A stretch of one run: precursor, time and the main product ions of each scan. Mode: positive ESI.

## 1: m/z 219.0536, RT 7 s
54.9852/4; 56.9644/2; 71.9504/4; 98.9698/100; 99.9725/1; 116.9798/6; 158.9870/29; 159.0234/19; 176.9979/5; 177.0318/6
203.1301/4

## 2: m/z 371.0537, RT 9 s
59.0637/33; 116.9659/23; 195.0350/82; 232.9784/100

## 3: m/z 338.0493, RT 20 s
71.0343/21; 73.0301/3; 88.0591/18; 90.0571/4; 105.0841/5; 107.0803/1; 124.0344/2; 126.0320/1; 141.0588/2; 177.0329/97
179.0297/100; 194.0584/2; 196.0547/2; 230.0283/2; 232.0307/6; 283.0336/3; 285.0305/13

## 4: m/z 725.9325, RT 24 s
112.8945/17; 136.9432/19; 165.9655/5; 218.9459/44; 234.9230/31; 270.8384/39; 292.8720/100; 294.8680/34; 296.8598/21; 316.9255/21
382.9521/8; 414.8943/24; 456.8950/26; 472.8676/17; 534.8167/9; 562.9474/19; 627.8620/90; 665.9142/21

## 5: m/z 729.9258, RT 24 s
112.8977/62; 136.9365/36; 138.9362/9; 210.8790/16; 218.9442/51; 234.9274/56; 270.8199/12; 276.9007/48; 292.8750/12; 292.8889/12
294.8690/73; 294.8815/25; 300.9613/69; 308.8542/10; 310.8484/13; 316.9204/100; 332.8919/20; 352.8311/14; 368.8065/21; 428.7535/15
434.8256/8; 475.8676/32; 488.8368/24; 533.8276/13; 549.7669/8; 556.8430/34; 570.8354/52; 631.7509/18; 631.7766/27; 631.7997/64
631.9603/36

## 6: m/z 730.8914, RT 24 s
112.8954/32; 114.8935/28; 136.9370/21; 138.9376/19; 218.9440/13; 234.9241/16; 268.8325/14; 272.8233/44; 278.8950/19; 292.8739/47
294.8748/100; 296.8683/17; 316.9130/25; 374.8890/27; 414.8986/14; 440.8958/15; 452.8020/64; 453.0094/15; 466.7753/31; 468.7755/40
472.8465/15; 472.8672/22; 474.8583/15; 476.8539/14; 488.8267/16; 492.7929/24; 532.8032/31; 534.8096/43; 550.7502/36; 550.7869/49
556.8929/17; 566.7612/32; 572.8364/40; 596.8690/17; 632.7869/93; 730.8929/14

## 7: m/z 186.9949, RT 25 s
104.9943/100; 112.8965/13; 142.0899/4

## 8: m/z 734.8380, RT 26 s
112.8977/9; 136.9448/7; 218.9445/15; 234.9183/13; 276.9014/23; 292.8754/79; 300.9493/9; 316.9229/20; 332.9017/13; 382.9438/5
390.8427/7; 400.9023/5; 414.9021/13; 440.8972/11; 456.8664/11; 456.8866/50; 472.8490/33; 480.9216/25; 496.8803/6; 496.9196/8
512.8735/8; 538.7123/4; 538.8850/40; 546.7693/6; 554.8248/6; 554.8380/6; 554.8475/6; 554.8650/43; 570.8202/4; 570.8370/20
578.9061/10; 636.8461/20; 636.8705/10; 652.8006/7; 652.8420/5; 734.8307/100

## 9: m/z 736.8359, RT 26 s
112.8980/10; 136.9400/12; 218.9454/13; 234.9191/14; 276.9005/15; 278.8910/5; 286.8029/8; 292.8727/21; 294.8736/74; 300.9516/24
308.8523/5; 316.9239/20; 318.9149/12; 376.9289/7; 376.9775/20; 392.8483/6; 392.9087/10; 456.8799/9; 458.8846/23; 474.8588/16
480.9311/11; 482.9214/16; 496.9079/8; 540.7014/10; 540.8867/25; 554.8611/6; 556.8433/29; 556.8702/21; 570.8607/9; 572.8371/39
578.9160/7; 638.8304/9; 638.8607/35; 638.9185/5; 638.9578/21; 736.8268/100

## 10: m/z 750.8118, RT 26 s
112.8966/7; 136.9406/5; 194.9819/3; 210.8755/4; 218.9438/14; 234.9229/12; 276.9047/6; 292.8772/69; 300.9395/3; 300.9556/7
308.8454/20; 316.9168/30; 318.9149/7; 332.8977/6; 332.9184/3; 374.8774/4; 382.9686/3; 390.8480/9; 390.8693/3; 398.9328/8
414.8919/7; 456.8839/10; 472.8533/41; 480.9361/6; 488.8265/6; 496.9063/10; 554.8630/39; 570.8331/51; 578.8965/6; 594.8619/4
594.8997/4; 610.8545/4; 628.7991/3; 652.8358/22; 652.8853/3; 750.8113/100

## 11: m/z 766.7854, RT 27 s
101.0985/3; 112.8962/16; 136.9408/17; 160.9041/5; 210.8744/8; 218.9409/13; 218.9504/6; 234.9154/19; 292.8784/100; 300.9496/7
308.8485/33; 316.9201/38; 332.8872/8; 332.9025/10; 390.8499/17; 398.9196/7; 406.8300/6; 414.8813/13; 472.8550/53; 480.9276/18
488.8263/69; 488.8671/4; 496.8998/15; 570.8330/91; 578.9023/2; 586.7875/4; 586.8080/60; 594.8739/11; 602.7671/2; 602.7983/7
668.7923/20; 668.8129/10; 668.8359/7; 668.9053/7; 717.4402/2; 766.7783/69

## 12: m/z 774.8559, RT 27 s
136.9406/16; 202.9719/2; 210.8684/1; 218.9420/25; 234.9197/26; 284.9703/1; 300.9480/25; 301.8081/1; 308.8506/2; 315.9202/1
316.9203/74; 321.3250/1; 332.8947/21; 382.9427/4; 398.9271/24; 414.8990/25; 430.8785/1; 480.9252/37; 496.9023/59; 512.8788/16
578.7403/1; 578.9054/46; 594.8802/70; 610.8152/1; 610.8418/5; 610.8762/1; 676.7192/1; 676.8787/36; 692.8326/3; 692.8712/1
725.8512/2; 774.8618/100

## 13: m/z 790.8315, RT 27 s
136.9403/17; 218.9415/25; 218.9709/1; 234.9184/34; 300.9529/7; 316.9194/95; 332.8927/48; 398.9202/18; 414.8955/55; 430.8665/6
430.8816/1; 496.8960/72; 497.0643/1; 512.8747/67; 528.8453/6; 528.8576/5; 556.8707/4; 594.8751/97; 610.8497/68; 626.8011/3
692.8528/45; 708.8162/2; 741.4321/6; 741.9357/2; 790.8266/100

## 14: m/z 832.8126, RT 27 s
218.9387/18; 234.9191/13; 276.9053/19; 292.8772/78; 300.9456/14; 316.9196/44; 332.8824/26; 334.8977/14; 374.8796/17; 382.9479/15
398.9192/12; 414.9069/16; 456.8869/27; 472.8455/36; 472.8647/19; 480.9246/20; 488.8297/10; 496.8938/13; 512.8745/14; 528.8555/10
536.8272/10; 538.8254/16; 538.8799/26; 538.9155/10; 554.8696/53; 570.8230/28; 578.8956/21; 594.8671/11; 596.8790/14; 596.8928/11
636.8369/14; 636.8663/28; 652.8271/34; 734.8447/89; 799.8089/13; 832.8158/100

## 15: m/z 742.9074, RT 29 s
136.9414/23; 202.9680/10; 218.9448/26; 292.8943/24; 300.9454/19; 316.9137/36; 382.9423/12; 398.9091/6; 398.9387/9; 425.1266/6
464.9576/24; 480.9263/38; 496.8971/10; 546.9636/7; 562.9179/13; 562.9350/26; 578.9027/11; 594.7599/4; 644.7588/8; 644.9487/16
660.8971/4; 683.1665/12; 742.9035/100

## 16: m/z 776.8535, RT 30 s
136.9394/21; 176.8782/17; 218.9517/11; 236.9135/24; 302.9387/13; 316.9159/73; 318.9171/41; 340.8789/31; 356.8754/34; 398.9232/10
400.9208/15; 414.8958/16; 422.8976/37; 480.9200/17; 482.9308/17; 514.8773/12; 520.8782/18; 580.9174/47; 594.8907/6; 596.8683/31
618.8356/32; 678.8752/30; 716.8227/100; 776.8589/85

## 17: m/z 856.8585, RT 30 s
136.9357/13; 218.9423/19; 300.9498/16; 300.9620/9; 316.9250/29; 332.8945/28; 398.9190/3; 398.9387/3; 414.9014/14; 470.1685/26
480.9144/19; 480.9258/45; 496.8815/11; 496.9024/15; 578.8961/10; 578.9206/23; 594.8699/12; 594.9097/21; 660.9082/31; 758.4450/14
758.7832/5; 758.8552/24; 758.8855/19; 795.0444/19; 807.4536/15; 807.4676/15; 807.4927/10; 856.8617/100

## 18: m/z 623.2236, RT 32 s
136.9792/2; 209.1985/2; 219.1752/6; 220.1747/4; 220.1855/3; 237.0894/1; 237.1024/2; 274.9169/1; 316.9046/5; 316.9560/3
325.0907/11; 345.0164/2; 360.9602/8; 376.9140/7; 388.1859/1; 409.1637/5; 425.1353/36; 427.1240/7; 427.1534/4; 437.2056/2
438.9314/2; 453.1658/30; 458.9225/1; 524.9329/1; 524.9710/2; 525.0753/3; 540.9421/3; 563.0717/3; 563.2811/2; 574.3110/2
578.9727/1; 614.3841/1; 621.4039/1; 623.2269/100

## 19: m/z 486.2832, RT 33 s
59.0498/1; 73.0684/1; 83.0874/2; 89.0630/1; 100.1125/25; 101.0968/1; 105.0738/1; 133.0889/1; 145.1171/2; 147.0667/1
147.0977/1; 159.1456/1; 189.1493/3; 203.1651/3; 219.1564/1; 291.2302/1; 337.2180/1; 349.2584/2; 387.1762/8; 415.3196/1
469.3350/19; 469.3626/1; 477.8273/3; 484.7165/1; 486.2839/100

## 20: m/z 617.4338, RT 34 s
59.0497/3; 89.0603/3; 103.0704/2; 117.0919/1; 131.1057/1; 133.0850/4; 145.1216/3; 159.1361/2; 177.1109/4; 189.1493/2
201.1351/2; 203.1215/2; 203.1615/4; 205.1430/1; 299.1397/4; 409.1417/1; 409.1610/2; 411.1539/2; 416.2549/3; 425.1269/14
425.1564/6; 437.1998/6; 453.1696/96; 455.1804/7; 517.1157/2; 544.3896/1; 557.2677/3; 599.2534/9; 599.4217/1; 600.4259/2
608.8414/2; 608.9207/6; 608.9417/2; 617.4386/100

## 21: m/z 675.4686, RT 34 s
89.0582/2; 133.0858/2; 177.1124/1; 189.1502/1; 197.1519/1; 261.2371/2; 289.1098/1; 299.1463/1; 409.1682/2; 415.2171/3
416.2146/3; 425.1318/28; 437.1935/100; 453.1700/31; 454.1725/4; 455.1618/2; 455.1911/3; 456.1754/2; 666.9840/1; 669.7497/1

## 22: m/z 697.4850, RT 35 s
409.1609/3; 416.2210/5; 425.1328/12; 437.1937/7; 453.1691/100; 454.1688/11; 455.1691/20; 697.4878/65

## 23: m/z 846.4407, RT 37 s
119.0860/10; 135.0807/3; 281.1388/6; 295.1176/2; 397.2012/1; 415.2113/100; 432.2380/39; 846.4429/16

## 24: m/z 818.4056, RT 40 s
105.0719/1; 119.0860/9; 135.0809/2; 267.1215/1; 281.1401/5; 295.1180/1; 387.1815/19; 397.1995/1; 404.2087/12; 415.2124/100
432.2381/45; 453.1684/1; 818.4128/17

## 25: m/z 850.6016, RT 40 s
119.0851/4; 120.0892/3; 121.0936/1; 135.0792/1; 136.0827/1; 145.1232/1; 159.1380/1; 177.1130/1; 203.1649/1; 281.1390/1
282.1382/2; 283.1460/1; 284.1487/1; 415.2095/8; 416.2149/16; 417.2182/22; 418.2199/16; 419.2229/6; 432.2395/3; 433.2389/10
434.2431/10; 435.2463/9; 436.2490/3; 437.1931/3; 438.1928/1; 453.1736/1; 833.5848/2; 850.6066/100

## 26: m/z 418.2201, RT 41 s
91.0533/3; 101.0622/1; 105.0727/1; 107.0863/1; 108.0898/2; 115.0560/1; 118.0752/3; 119.0863/40; 120.0895/50; 121.0924/12
133.0659/2; 134.0690/2; 135.0716/1; 135.0785/2; 136.0833/3; 137.0902/1; 157.1055/1; 249.1029/4; 284.1456/1; 383.2218/2
401.1884/5; 401.3452/4; 418.2232/100

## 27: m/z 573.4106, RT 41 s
89.0603/2; 103.0762/2; 133.0842/2; 145.1229/2; 159.1421/2; 177.1080/2; 185.0129/2; 189.1484/1; 203.1654/1; 233.0437/2
259.0593/1; 277.0710/2; 319.0849/2; 379.1061/4; 453.1569/15; 453.1928/5; 471.1694/2; 511.1291/2; 513.1793/100; 532.2045/1
564.9000/5; 573.4104/64

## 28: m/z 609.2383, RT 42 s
116.9678/7; 134.9790/2; 195.0361/100; 609.2411/38

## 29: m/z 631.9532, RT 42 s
59.0510/2; 59.0555/1; 89.0595/4; 89.0710/1; 101.0963/1; 103.0751/2; 104.0780/1; 115.1128/1; 129.0911/1; 129.0983/1
131.1089/2; 133.0879/3; 145.1213/3; 159.1360/5; 161.1169/1; 177.1124/3; 189.1486/2; 191.1267/1; 203.1598/3; 205.1479/1
261.2051/2; 279.2016/1; 300.7231/2; 336.7524/1; 381.2503/1; 382.2955/1; 398.3059/2; 437.1935/20; 437.2099/10; 438.1983/23
453.1526/1; 453.3073/1; 472.3542/2; 528.3615/1; 623.4354/15; 631.9542/100

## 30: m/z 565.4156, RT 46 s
59.0555/13; 73.0377/11; 89.0570/8; 133.0878/5; 195.0331/23; 285.7155/21; 329.0096/15; 371.0489/100; 531.1475/77; 556.8984/10

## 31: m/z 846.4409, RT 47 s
119.0860/9; 135.0805/2; 281.1387/6; 295.1187/1; 397.2014/1; 415.2119/100; 432.2386/32; 846.4440/11

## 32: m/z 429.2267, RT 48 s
59.0640/5; 83.0490/4; 83.0564/4; 119.0858/100; 133.1003/62; 149.0969/5; 309.1719/26; 313.1199/43; 369.1783/56; 383.3546/18

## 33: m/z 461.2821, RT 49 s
107.0880/2; 108.0899/1; 119.0857/43; 120.0894/22; 129.0554/1; 130.0596/1; 133.0642/1; 135.0805/14; 136.0844/8; 147.0651/2
281.1386/6; 282.1411/8; 296.1164/1; 398.2027/2; 415.2128/9; 416.2150/100; 444.2125/3

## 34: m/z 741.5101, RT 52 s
133.0869/3; 147.1027/3; 159.1382/4; 233.1462/2; 327.0744/5; 327.2109/4; 327.2463/7; 327.3220/5; 415.2164/4; 433.2423/3
437.2039/12; 453.1590/5; 453.1680/5; 741.5197/100

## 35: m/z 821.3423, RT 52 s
407.1409/12; 407.1857/13; 437.1933/23; 451.7217/2; 453.1682/100; 804.5738/3; 813.0637/2; 821.3526/5

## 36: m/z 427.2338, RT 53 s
59.0632/41; 133.0993/1; 174.1562/1; 410.2961/3; 410.3257/11; 427.2398/100

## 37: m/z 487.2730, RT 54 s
59.0627/100; 101.0729/4; 434.3658/11

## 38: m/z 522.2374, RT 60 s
260.9923/5; 337.0241/10; 393.0867/39; 449.1494/100; 466.1782/2; 505.2126/7; 513.3721/1; 522.2391/14

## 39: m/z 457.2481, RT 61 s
59.0627/23; 71.0893/1; 119.0854/2; 121.1004/1; 133.1056/3; 135.0827/1; 161.1316/11; 177.1276/1; 180.9831/5; 198.9904/1
293.0116/1; 337.2073/10; 355.2195/2; 397.2268/2; 440.2656/11; 444.2532/2; 457.2539/100

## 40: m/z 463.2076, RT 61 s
59.0626/100; 83.0521/4; 195.0340/25; 227.0289/26; 282.9589/11; 342.0360/6; 418.2076/3; 422.1886/28; 428.2256/13; 430.0800/6
445.3352/14; 445.3813/3; 446.1269/30; 446.2231/14

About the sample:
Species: Homo sapiens
This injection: material: serum; time: 3 months; clinical group: stopped therapy within 6 months due to arthralgia; treatment: aromatase inhibitor therapy; method: positive mode
Study: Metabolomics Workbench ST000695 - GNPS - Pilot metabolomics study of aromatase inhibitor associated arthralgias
